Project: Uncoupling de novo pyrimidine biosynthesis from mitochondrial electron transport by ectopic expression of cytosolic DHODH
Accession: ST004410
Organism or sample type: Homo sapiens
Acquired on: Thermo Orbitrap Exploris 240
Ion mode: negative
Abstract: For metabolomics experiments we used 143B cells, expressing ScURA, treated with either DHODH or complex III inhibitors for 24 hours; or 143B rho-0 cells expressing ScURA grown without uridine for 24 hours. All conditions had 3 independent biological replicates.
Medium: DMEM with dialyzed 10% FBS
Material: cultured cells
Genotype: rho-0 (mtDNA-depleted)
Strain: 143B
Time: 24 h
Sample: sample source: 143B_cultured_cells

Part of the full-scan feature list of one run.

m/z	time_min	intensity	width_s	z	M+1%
230.914	13.60	3.2e5	119	-	-
128.997	13.60	2.4e5	36	-	-
143.071	13.61	1.6e5	38	-	-
196.895	13.63	4.4e5	9	-	-
269.249	13.63	1.6e5	13	-	-
410.849	13.64	1.5e5	13	-	-
407.837	13.67	1.4e5	10	-	-
285.271	13.69	1.7e5	17	-	-
166.994	13.69	1.7e5	14	-	-
171.066	13.69	9.3e4	7	-	-
713.839	13.70	2.7e5	10	-	-
344.319	13.70	1.3e5	5	-	-
68.996	13.74	1.9e5	12	-	-
185.155	13.77	2.0e5	7	-	-
162.982	13.78	2.0e5	10	-	-
96.960	13.80	2.4e5	54	-	-
213.186	13.80	1.2e5	6	-	-
170.997	13.80	1.0e5	12	-	-
550.842	13.81	1.7e5	10	-	-
428.822	13.81	1.5e5	4	-	-
470.879	13.81	1.4e5	11	-	-
60.986	13.83	5.8e5	4	-	-
78.959	13.83	5.0e5	7	-	-
275.882	13.83	4.6e5	11	-	-
658.829	13.84	2.6e5	12	-	-
394.872	13.84	2.2e5	7	-	-
87.045	13.86	1.7e5	24	-	-
199.000	13.88	1.1e5	14	-	-
344.318	13.89	1.7e5	6	-	-
199.134	13.91	1.6e5	27	-	-
407.837	13.92	1.4e5	11	-	-
735.820	13.94	2.1e5	7	-	-
572.824	13.94	1.6e5	7	-	-
85.030	13.95	1.8e5	25	-	-
410.849	13.97	1.8e5	19	-	-
75.009	14.00	6.1e5	44	-	-
647.839	14.02	4.0e5	4	-	-
94.990	14.05	1.8e5	39	-	-
428.822	14.05	1.7e5	7	-	-
790.776	14.05	1.4e5	12	-	-
170.997	14.05	1.0e5	11	-	-
746.813	14.06	4.8e5	33	-	-
143.071	14.06	1.7e5	12	-	-
162.982	14.06	1.7e5	9	-	-
396.860	14.08	1.1e5	6	-	-
254.929	14.08	1.0e5	5	-	-
248.887	14.10	1.6e5	7	-	-
194.906	14.11	7.1e5	4	-	-
68.996	14.11	1.7e5	27	-	-
394.884	14.16	1.0e6	26	-	-
768.793	14.16	3.0e5	7	-	-
570.848	14.17	1.0e6	23	-	-
165.041	14.17	1.9e5	7	-	-
185.155	14.17	1.4e5	7	-	-
88.040	14.17	1.2e5	7	-	-
592.830	14.19	8.0e5	11	-	-
636.794	14.19	4.1e5	7	-	-
78.959	14.20	4.7e5	9	-	-
416.866	14.22	9.5e5	8	-	-
438.848	14.22	8.0e5	7	-	-
89.024	14.22	5.9e5	89	-	-
614.812	14.22	4.7e5	8	-	-
199.000	14.22	1.5e5	7	-	-
478.840	14.23	4.6e5	4	-	-
460.830	14.23	3.6e5	4	-	-
680.758	14.23	2.5e5	4	-	-
94.990	14.23	1.7e5	13	-	-
269.248	14.23	1.2e5	7	-	-
291.899	14.25	2.5e5	5	-	-
404.869	14.25	2.4e5	7	-	-
392.857	14.25	2.0e5	7	-	-
467.821	14.25	2.0e5	4	-	-
366.862	14.27	5.3e5	5	-	-
642.777	14.27	4.8e5	5	-	-
346.866	14.27	4.6e5	6	-	-
600.786	14.27	2.5e5	7	-	-
335.876	14.27	2.1e5	6	-	-
412.853	14.27	2.0e5	4	-	-
558.795	14.28	8.3e5	6	-	-
472.827	14.28	7.8e5	5	-	-
419.844	14.28	7.3e5	6	-	-
525.809	14.28	6.7e5	6	-	-
399.848	14.28	4.7e5	5	-	-
60.999	14.28	4.5e5	10	-	-
194.906	14.28	3.5e5	7	-	-
611.777	14.28	3.3e5	5	-	-
604.772	14.28	2.4e5	5	-	-
281.160	14.28	1.8e5	28	-	-
446.845	14.30	1.0e6	7	-	-
452.831	14.30	6.4e5	6	-	-
664.760	14.30	5.7e5	6	-	-
505.813	14.30	4.1e5	7	-	-
684.756	14.30	4.0e5	6	-	-
631.773	14.30	3.2e5	5	-	-
287.899	14.30	1.7e5	6	-	-
188.939	14.31	1.0e6	5	-	-
552.810	14.31	7.4e5	7	-	-
499.827	14.31	6.5e5	6	-	-
605.792	14.31	5.8e5	7	-	-
744.742	14.31	5.6e5	8	-	-
